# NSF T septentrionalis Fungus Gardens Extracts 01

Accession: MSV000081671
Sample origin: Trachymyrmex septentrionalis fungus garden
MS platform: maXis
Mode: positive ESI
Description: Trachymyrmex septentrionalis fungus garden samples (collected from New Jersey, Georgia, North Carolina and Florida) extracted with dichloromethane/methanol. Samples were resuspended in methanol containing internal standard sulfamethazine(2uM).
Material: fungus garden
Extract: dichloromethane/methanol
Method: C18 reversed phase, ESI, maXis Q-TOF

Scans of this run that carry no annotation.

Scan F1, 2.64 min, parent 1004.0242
Big peaks, above 40% of base peak: m/z 944.0007
Mid-size peaks, 10-40%: m/z 285.1238	326.9286	432.9315	492.5361	516.1777	582.1182	602.9721	654.7348	682.8649	702.0862	737.8745	744.3303	770.9448	800.8866	831.0093	832.7724	904.9054	921.9954	922.9945	945.0046	994.0386

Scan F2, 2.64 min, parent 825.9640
Big peaks, above 40% of base peak: m/z 822.0191	825.9683
Mid-size peaks, 10-40%: m/z 185.0419	312.0756	527.9459	631.5509	645.0776	646.2372	646.9049	823.0102
Small peaks, below 10%: m/z 362.1053	375.0406	462.0417	475.1204	478.9240	495.0545	574.1505	586.8776	623.1954	690.8112	691.0307	712.8666

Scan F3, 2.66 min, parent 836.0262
Big peaks, above 40% of base peak: m/z 808.0032	836.0245
Mid-size peaks, 10-40%: m/z 263.1593	276.0125	299.0637	332.2458	359.0633	420.9871	475.1413	582.6112	595.4784	613.1672	648.3288	657.1437	661.9509	670.9716	688.2873	716.6207	735.9231	748.1341	808.9958	810.0270

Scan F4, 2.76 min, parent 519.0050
Big peaks, above 40% of base peak: m/z 437.2325
Mid-size peaks, 10-40%: m/z 365.9828	424.4852	438.2431	442.4867
Small peaks, below 10%: m/z 229.0406	254.1515	263.1385	282.1327	301.0007	308.2008	310.0482	313.1909	314.1710	317.0051	354.8050	368.9707	382.1034	451.9848	464.9269	498.9674	517.1639

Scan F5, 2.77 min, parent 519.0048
Big peaks, above 40% of base peak: m/z 437.2386
Mid-size peaks, 10-40%: m/z 198.0523	211.1443	232.8855	285.0153	339.2129	346.2208	348.9948	352.1000	359.0799	365.1281	366.8802	388.0684	403.2014	416.9236	433.4814	439.0813	455.1799	460.4982	478.2826	480.4926	487.1906

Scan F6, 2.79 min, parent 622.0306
Big peaks, above 40% of base peak: m/z 622.0286
Mid-size peaks, 10-40%: m/z 350.8569	387.9394	475.9937	490.2179
Small peaks, below 10%: m/z 248.1469	252.0426	268.0981	329.1442	346.9757	354.1176	359.0899	381.1711	415.9771	432.2072	458.1917	477.9931	522.0724	525.2863	546.1212	558.0182	587.3362

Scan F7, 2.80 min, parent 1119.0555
Big peaks, above 40% of base peak: m/z 198.0536	943.9965
Mid-size peaks, 10-40%: m/z 199.0533	285.1187	386.1653	585.5792	726.9198	745.0935	908.5961	945.0008	945.9998
Small peaks, below 10%: m/z 201.0735	481.0527	535.5143	578.3227	697.8530	721.5420	759.9083	782.8290	895.0823	928.2736	945.0999

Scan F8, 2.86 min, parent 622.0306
Big peaks, above 40% of base peak: m/z 622.0359
Mid-size peaks, 10-40%: m/z 283.1400	350.0173	354.0708	363.0728	380.0250	412.9376	413.2646	442.4789	445.6947	493.2711	494.8427	515.1752	525.2850	526.0436	540.0063
Small peaks, below 10%: m/z 232.9320	337.1170	360.1424	429.0704	433.9806	534.1191

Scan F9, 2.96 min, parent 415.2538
Big peaks, above 40% of base peak: m/z 255.0667
Mid-size peaks, 10-40%: m/z 202.1073	216.1223	227.0695
Small peaks, below 10%: m/z 198.9159	203.1036	213.1233	217.1265	221.1020	237.1602	239.1447	241.1902	243.0937	256.0690	259.1347	267.1998	286.0926	341.1025	353.0455	356.1428	378.1646	385.1233

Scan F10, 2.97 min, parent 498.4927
Big peaks, above 40% of base peak: m/z 453.1961
Mid-size peaks, 10-40%: m/z 192.0650	213.1262	234.0763	276.1396	277.0821	295.0723	301.1179	301.1863	309.0884	322.1121	348.1312	348.9016	364.9356	371.9934	385.2086	391.1641	398.1652	401.1321	408.6858	414.4992	454.2036

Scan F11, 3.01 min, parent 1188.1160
Big peaks, above 40% of base peak: m/z 267.1104	943.9946
Mid-size peaks, 10-40%: m/z 813.8977	922.0301	945.0010
Small peaks, below 10%: m/z 267.0507	449.8943	511.9843	590.0947	611.8419	694.9794	762.7078	807.9419	838.9461	856.2271	873.0411	893.8167	912.0947	916.7183	934.9549	966.2262	1005.9897

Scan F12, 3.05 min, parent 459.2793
Big peaks, above 40% of base peak: m/z 245.1283
Mid-size peaks, 10-40%: m/z 183.0896	209.1152	217.0679	230.0985	240.0936	246.1278	265.1013	276.0870	289.0514	301.0817	341.9611	422.1937	459.2798
Small peaks, below 10%: m/z 205.0966	247.8212	266.0804	283.0711	290.1190	319.1082	323.2242	356.1170

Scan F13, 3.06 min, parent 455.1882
Big peaks, above 40% of base peak: m/z 239.0889
Mid-size peaks, 10-40%: m/z 240.0913	319.0874
Small peaks, below 10%: m/z 210.1252	239.1276	245.1342	250.9220	254.1065	262.0627	279.1173	300.9014	318.0536	319.0635	320.1001	321.0709	376.2264	381.0918	381.6760	403.2282	408.1878

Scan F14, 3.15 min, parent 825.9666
Big peaks, above 40% of base peak: m/z 825.9679
Mid-size peaks, 10-40%: m/z 267.1096	340.0516	525.0498	655.1169	822.0150	823.0124
Small peaks, below 10%: m/z 243.0972	287.1060	309.1719	316.9370	341.1772	377.0062	419.1358	434.0501	488.1697	536.1521	580.0592	671.0493	687.2083	725.3581	727.3565

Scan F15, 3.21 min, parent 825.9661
Big peaks, above 40% of base peak: m/z 825.9741
Mid-size peaks, 10-40%: m/z 379.0405	455.0609	492.0146	494.0451	508.2416	524.0389	563.2209	599.5503
Small peaks, below 10%: m/z 337.1335	374.1323	377.1159	397.9550	496.7573	508.7644	520.6160	542.1490	547.0817	562.0558	636.2391	642.9799	694.9066

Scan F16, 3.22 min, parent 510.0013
Big peaks, above 40% of base peak: m/z 213.1234
Mid-size peaks, 10-40%: m/z 190.0976	200.0892	204.1194	242.1915	251.0249	267.1083	341.0282	342.0807	368.9585	386.4717	402.6820	406.9178	413.9473	415.0428	424.4773	433.4884	442.4987	444.4698	451.4868	480.4777	498.4819

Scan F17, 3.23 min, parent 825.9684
Big peaks, above 40% of base peak: m/z 825.9686
Small peaks, below 10%: m/z 281.0334	307.1558	331.2189	339.1984	342.8836	357.9548	415.2160	440.0297	452.2581	457.0063	493.2875	495.0612	496.9857	503.0301	518.1544	562.0689	605.0613	608.9874	628.4664	683.1685	698.1539

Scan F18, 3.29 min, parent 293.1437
Big peaks, above 40% of base peak: m/z 271.1308	293.1418
Mid-size peaks, 10-40%: m/z 205.0914	218.1030	233.0723	248.1257	249.1147	277.0926
Small peaks, below 10%: m/z 175.1663	181.0826	198.0815	201.1236	205.1341	206.1662	207.0557	216.1312	227.1089	240.1149	241.1400	251.0799	257.0858	268.9236

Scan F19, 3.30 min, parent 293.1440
Big peaks, above 40% of base peak: m/z 227.1053	271.1270	293.1424
Mid-size peaks, 10-40%: m/z 187.0332	191.1485	202.0251	202.1103	205.0915	217.1610	218.0950	233.0765	235.0875	235.9998	238.1453	240.1148	246.1559	248.1276	269.0806	276.9958	277.0974
Small peaks, below 10%: m/z 203.1069	268.2945

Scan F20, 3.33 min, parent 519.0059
Big peaks, above 40% of base peak: m/z 395.4811
Mid-size peaks, 10-40%: m/z 231.1319	257.1679	285.0669	291.0350	292.1070	296.9305	334.9799	345.1167	353.1432	367.0209	377.4650	394.1239	404.4891	424.4701	438.0498	438.1161	442.9863	447.1463	451.4875	460.2993	484.1109

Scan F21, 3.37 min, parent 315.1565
Big peaks, above 40% of base peak: m/z 315.1556
Mid-size peaks, 10-40%: m/z 206.0946	218.1042	233.0680	262.1241	277.0938	293.1449
Small peaks, below 10%: m/z 183.0815	195.1372	196.0797	202.0481	207.0539	222.1172	227.1066	240.1083	243.9064	251.0753	259.0720	264.1177	271.1336	273.1074	283.0793

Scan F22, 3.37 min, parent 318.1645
Big peaks, above 40% of base peak: m/z 257.1079	315.6586	316.1588
Mid-size peaks, 10-40%: m/z 187.0394	221.0812	225.0043	242.9788	243.9725	258.0969	263.0536	263.1260	266.0196	273.0315	276.1124	277.0928	280.9709	286.9709	290.1297	294.1447	300.2020	301.0470	307.1257

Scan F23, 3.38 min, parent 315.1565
Big peaks, above 40% of base peak: m/z 315.1579
Mid-size peaks, 10-40%: m/z 184.0879	240.1095	271.1284
Small peaks, below 10%: m/z 174.0711	193.0359	202.0950	205.0921	207.0520	218.1015	219.1061	226.0478	230.1307	233.0682	243.1063	247.0634	259.0478	272.1031	277.0946	293.1486	298.8643	303.1172

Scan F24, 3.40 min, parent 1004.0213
Big peaks, above 40% of base peak: m/z 943.9869	944.9939
Mid-size peaks, 10-40%: m/z 321.0205	321.1031	372.0174	387.9990	489.4890	541.9960	551.5464	558.9270	573.0921	642.7065	702.8349	704.5476	728.8118	737.8326	747.9668	748.7629	775.3155	790.0099	850.6385	916.2668

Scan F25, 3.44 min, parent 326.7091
Big peaks, above 40% of base peak: m/z 199.9906	210.1192	213.0049	225.0292	237.1031	242.1987	251.0561	253.1060	254.9051	303.1936	306.9892	324.1689

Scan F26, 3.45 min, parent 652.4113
Big peaks, above 40% of base peak: m/z 177.1106	221.1407
Mid-size peaks, 10-40%: m/z 219.1272	221.2073	275.1065	289.9830	326.7810	371.2264	381.0867	392.9870	415.2688	440.9658	441.2658	443.1398	444.9048	453.9200	480.2293	498.0278	511.7177	556.1858	592.5489	600.7751

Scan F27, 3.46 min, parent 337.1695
Big peaks, above 40% of base peak: m/z 337.1681
Mid-size peaks, 10-40%: m/z 189.0449	233.0792	240.1091	251.0783	262.1227	277.0968	293.1412	315.1600	315.6566
Small peaks, below 10%: m/z 196.0864	205.0918	224.9447	252.0822	252.8916	256.2639	256.2836	258.0334	278.1269	279.1014	282.1684	309.1973

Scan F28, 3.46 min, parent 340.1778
Big peaks, above 40% of base peak: m/z 169.0686	208.0852	225.0541	306.0417	337.1725	337.6697
Mid-size peaks, 10-40%: m/z 178.0661	212.0566	228.9680	235.0968	256.2672	266.0911	277.0555	277.0966	277.9544	282.1922	283.1037	289.0500	306.1381	315.6602	328.1569	338.3374

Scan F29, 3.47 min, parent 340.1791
Big peaks, above 40% of base peak: m/z 235.1663	251.1037	251.1382	265.0291	282.1053	286.1410	292.9606	295.0600	304.0710	312.9909	315.1475	337.6649	338.1745
Mid-size peaks, 10-40%: m/z 232.8814	236.1315

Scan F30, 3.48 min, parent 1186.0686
Big peaks, above 40% of base peak: m/z 265.0693	943.9888
Mid-size peaks, 10-40%: m/z 266.0700	267.1342	333.0486	481.7265	658.4606	659.0605	662.4391	701.4267	754.3624	814.5054	944.9989	1082.1669
Small peaks, below 10%: m/z 545.8378	645.4554	690.9661	714.9508	806.9390	811.1241	864.1681	920.8601

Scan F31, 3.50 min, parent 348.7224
Big peaks, above 40% of base peak: m/z 229.1349	255.1786	261.1339	288.2173	294.0742	303.0760	303.1584	313.9626	319.1098	331.0842	346.1149	347.1906

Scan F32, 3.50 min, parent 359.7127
Big peaks, above 40% of base peak: m/z 218.0980	337.1660
Mid-size peaks, 10-40%: m/z 177.1091	183.1044	189.0494	197.1656	201.0612	202.1062	210.9785	249.1120	250.0387	259.0912	271.1304	276.0866	283.1539	286.7919	287.1478	288.1023	315.1108	337.6725	347.1312	357.1067

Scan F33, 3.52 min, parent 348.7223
Big peaks, above 40% of base peak: m/z 195.1245	218.9143	243.0903	251.1557	284.0891	295.9410	314.1162	331.2142	333.1639
Mid-size peaks, 10-40%: m/z 208.1668	325.0437	326.1543	332.2280	334.1405

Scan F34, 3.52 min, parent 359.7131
Big peaks, above 40% of base peak: m/z 284.1376	337.1675
Mid-size peaks, 10-40%: m/z 196.0831	216.1250	218.0951	233.0662	240.1106	245.0302	277.0982	315.6705	337.6750
Small peaks, below 10%: m/z 189.0430	233.0897	243.1393	263.0779	285.0982	293.1415	303.1403	321.1179	347.1328

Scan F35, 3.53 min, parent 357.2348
Big peaks, above 40% of base peak: m/z 216.1229	217.1270	262.1250	337.1677
Mid-size peaks, 10-40%: m/z 172.0481	184.1326	202.1101	205.0892	218.1016	228.1180	243.1217	245.1394	250.2142	263.1323	277.1001	283.1326	284.1352	297.0731	303.1127	306.1612	315.1565	337.6678

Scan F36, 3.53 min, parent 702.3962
Big peaks, above 40% of base peak: m/z 702.3956
Small peaks, below 10%: m/z 177.1061	234.8396	401.1429	403.9117	512.0132	526.4504

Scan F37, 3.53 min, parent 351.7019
Big peaks, above 40% of base peak: m/z 166.0863	180.9580	217.1006	221.1365	222.0493	226.0897	226.9858	249.0906	273.0979	289.1972	291.1332	301.0017	332.0978	332.2145	337.0857	339.1536	341.1467	350.1148
Mid-size peaks, 10-40%: m/z 262.0194	271.1490	323.9580	326.8999

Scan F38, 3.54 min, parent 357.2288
Big peaks, above 40% of base peak: m/z 216.1263
Mid-size peaks, 10-40%: m/z 176.0885	202.1099	217.1256	233.0698	239.9797	240.0720	240.1150	242.1413	243.1444	259.1060	262.1297	265.2716	273.0769	295.1197	301.2162	303.1034	315.1485	321.1566	337.1724	338.0774	341.2513

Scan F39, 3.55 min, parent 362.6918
Big peaks, above 40% of base peak: m/z 176.1144	214.0813	217.0760	226.2156	239.9818	273.1924	279.9216	316.0339	333.1560	337.1342	345.9257	347.1115	360.1985
Mid-size peaks, 10-40%: m/z 267.1136	267.1349	270.1213	287.9097	289.0581

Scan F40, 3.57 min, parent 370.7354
Big peaks, above 40% of base peak: m/z 177.1090	187.1513	194.8576	195.1212	209.0003	210.9503	215.1834	230.0579	235.1403	236.1088	255.0269	301.0982	307.1847	319.1830	336.0956
Mid-size peaks, 10-40%: m/z 369.1762

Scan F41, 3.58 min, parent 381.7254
Big peaks, above 40% of base peak: m/z 277.0932	321.1217	359.1820
Mid-size peaks, 10-40%: m/z 173.0663	193.0620	197.1155	216.9989	241.0482	241.1173	244.0198	249.1146	262.1256	265.0780	272.9024	284.1385	286.1884	301.0600	306.1530	338.1629	347.1465	359.6865	365.1601

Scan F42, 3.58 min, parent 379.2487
Big peaks, above 40% of base peak: m/z 262.1246	277.0933	359.1840
Mid-size peaks, 10-40%: m/z 175.1017	195.1124	207.1228	213.1231	218.0994	233.0748	251.0751	269.0958	271.1406	283.1791	284.1447	287.1455	303.1200	303.1631	327.2044	355.1917	365.1435	372.2536	375.1987

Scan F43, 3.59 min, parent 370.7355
Big peaks, above 40% of base peak: m/z 173.0652	187.0007	192.9806	195.1464	202.0140	220.2118	225.0215	241.1059	252.0567	252.0955	259.2364	261.2552	274.0765	286.0021	286.2716	291.0390	311.1191	316.9179	337.1985	353.9691	354.0837
Mid-size peaks, 10-40%: m/z 283.1690

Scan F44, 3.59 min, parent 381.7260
Big peaks, above 40% of base peak: m/z 240.1152	359.1845	359.6800
Mid-size peaks, 10-40%: m/z 161.0609	174.0708	196.0918	218.0964	227.1050	251.0807	262.1236	309.0327	321.1214	325.0445	331.1781	337.1682	339.2117	341.6715	344.2298	347.1345	365.1455	375.1945	377.2033

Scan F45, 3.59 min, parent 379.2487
Big peaks, above 40% of base peak: m/z 359.1823
Mid-size peaks, 10-40%: m/z 183.1518	218.0964	219.1296	227.1007	234.0779	240.1144	242.1566	257.0551	271.1341	273.2110	277.0935	284.1347	320.1719	321.1212	328.1661	331.1774	337.6630	359.2392	359.6848	365.1360	377.1825

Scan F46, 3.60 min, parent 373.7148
Big peaks, above 40% of base peak: m/z 170.0594	225.1048	281.0684	339.2480
Mid-size peaks, 10-40%: m/z 254.1572	259.1135	269.1567	294.0598	295.2045	297.2603	302.1592	313.0231	326.1833	353.0489	362.0133

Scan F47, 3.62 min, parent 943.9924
Big peaks, above 40% of base peak: m/z 944.0002
Mid-size peaks, 10-40%: m/z 424.9841	433.4796	457.1206
Small peaks, below 10%: m/z 437.0378	461.0495	503.0993	528.6937	570.3018	592.6436	640.6954	662.2231	665.0491	708.1312	720.5406	725.9490	736.4655	780.9724	781.9125	798.5340	815.1145	902.9896

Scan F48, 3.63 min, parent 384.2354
Big peaks, above 40% of base peak: m/z 205.1295
Mid-size peaks, 10-40%: m/z 183.1499
Small peaks, below 10%: m/z 178.1253	182.1264	184.1593	203.1133	206.1325	214.1123	219.0189	238.0923	241.0936	256.0958	271.1496	274.0781	282.0815	285.8751	303.1355	309.2558	314.9104	354.0767	354.9012	363.0860

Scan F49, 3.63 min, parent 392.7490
Big peaks, above 40% of base peak: m/z 177.1121	199.0888	213.1006	220.0877	230.0982	239.1485	246.0396	247.0885	250.2142	265.1205	266.9767	316.0873	330.1796	342.6962	348.1215	348.3381	349.1682	358.0770	362.1482	376.1848	377.1833	391.1898

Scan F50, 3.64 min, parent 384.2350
Big peaks, above 40% of base peak: m/z 183.1483	205.1305
Mid-size peaks, 10-40%: m/z 184.1518
Small peaks, below 10%: m/z 165.1077	178.1215	183.1858	186.1129	201.0684	203.1248	225.9666	230.1014	233.0715	252.0923	259.2384	277.1345	279.1676	287.1408	331.2112	332.2248	337.2103	367.2199	376.2339

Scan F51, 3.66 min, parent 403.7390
Big peaks, above 40% of base peak: m/z 262.1258	381.1926	382.1997
Mid-size peaks, 10-40%: m/z 192.1129	196.0849	200.0704	219.1108	220.0799	223.1280	240.1097	249.1108	251.0813	271.0809	277.1004	303.1169	321.1236	327.2165	329.1654	340.9445	349.1831	360.1932	381.7090

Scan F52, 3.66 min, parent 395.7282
Big peaks, above 40% of base peak: m/z 174.0474	189.0461	238.0922	256.8657	278.0776	279.9193	287.0601	294.0759	328.8733	331.1727	335.1368	336.1336	377.1888
Mid-size peaks, 10-40%: m/z 167.9925	208.0961	211.1363	239.0689	259.9951	287.1433	296.9574	359.2752	378.1965

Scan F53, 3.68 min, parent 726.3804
Big peaks, above 40% of base peak: m/z 726.3799
Mid-size peaks, 10-40%: m/z 390.2198	482.3138	619.3468	620.3273	675.8654	677.3508	677.8561
Small peaks, below 10%: m/z 215.0727	368.2588	385.2495	478.0847	478.4176	483.5641	523.1393	525.0269	595.5594	648.3522	668.3475	678.3566	700.2939	703.8883

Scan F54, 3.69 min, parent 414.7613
Big peaks, above 40% of base peak: m/z 199.0826	205.1436	209.0912	217.0575	223.1155	233.1208	241.0295	280.1071	293.0463	296.1884	311.2264	324.1900	324.2398	331.1940	331.2166	345.0331	345.0939	355.1510	359.2627	369.1494	376.2050	389.0094

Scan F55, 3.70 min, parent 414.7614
Big peaks, above 40% of base peak: m/z 177.1102	276.9315	287.1422	288.1595
Mid-size peaks, 10-40%: m/z 186.0631	212.1377	219.1280	221.1374	223.1559	233.0774	298.9473	301.1423	311.9536	324.1973	331.2080	347.1649	349.1858	349.2175	354.0998	375.2010	391.1925	398.2035

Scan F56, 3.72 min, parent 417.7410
Big peaks, above 40% of base peak: m/z 177.1109	209.1122	218.0466	224.1096	225.0700	233.0810	245.1200	246.1366	250.9900	285.0764	303.1419	306.1549	309.2035	310.0915	331.1755	342.1861	344.0430	345.2245	351.2143	385.1081	385.1588	416.1719

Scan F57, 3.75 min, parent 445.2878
Big peaks, above 40% of base peak: m/z 177.1122	233.0692	425.2269
Mid-size peaks, 10-40%: m/z 178.1128	196.0892	240.1109	245.0973	251.0804	262.1282	268.9054	277.0971	283.1812	306.1485	321.1235	331.1792	350.1735	375.2011	391.1975	393.2096	409.1134	425.7239	437.2354

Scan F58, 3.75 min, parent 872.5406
Big peaks, above 40% of base peak: m/z 219.1216	221.1395	829.9883	855.5156
Mid-size peaks, 10-40%: m/z 177.1172	208.0947	265.1734	266.1624	267.1791	307.1855	307.9238	309.1849	321.9784	329.1988	416.8702	504.2979	526.9077	709.6004	711.1470	748.0833	762.7143	856.5145

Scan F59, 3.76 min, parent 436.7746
Big peaks, above 40% of base peak: m/z 177.1123	193.0692	210.1066	239.1519	243.0000	246.1028	260.1320	264.1436	284.6847	284.9136	284.9936	343.2403	344.3215	354.9046	359.0401	367.0627	375.2159	391.1853	403.2019	419.2214	435.1574	435.2302

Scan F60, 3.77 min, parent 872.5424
Big peaks, above 40% of base peak: m/z 177.1176	221.1395	309.1967	319.9904	855.5444	872.5334
Mid-size peaks, 10-40%: m/z 175.1159	219.1203	239.1568	281.0977	314.8892	355.2405	361.9470	436.0615	437.0412	583.9263	675.3077	708.3305	727.4618	752.3641	856.3497	856.5192

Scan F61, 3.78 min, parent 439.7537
Big peaks, above 40% of base peak: m/z 214.0938	258.1061	259.1196	273.9652	285.1743	285.3047	292.0479	309.1637	314.9983	327.1282	328.2093	328.9810	332.2272	333.1581	339.1729	353.8681	363.0822	366.1280	374.9863	375.1944	392.0127	411.0000

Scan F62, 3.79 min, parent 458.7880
Big peaks, above 40% of base peak: m/z 177.1342	221.1453	223.1523	243.0121	249.1564	260.1589	287.1352	320.9153	333.0313	340.0422	341.0419	344.9872	368.1117	388.9128	398.1447	421.9978	422.9839	457.2302
Mid-size peaks, 10-40%: m/z 197.1267	293.0983	327.1104	391.1923

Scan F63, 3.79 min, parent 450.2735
Big peaks, above 40% of base peak: m/z 177.1157	194.0803	196.0945	203.1553	207.1390	233.0698	265.8868	268.0983	291.1204	291.9737	311.0393	314.0900	324.6596	332.7919	343.0535	362.1247	434.0151	438.1711	447.2341	447.7417	448.2432	448.7316
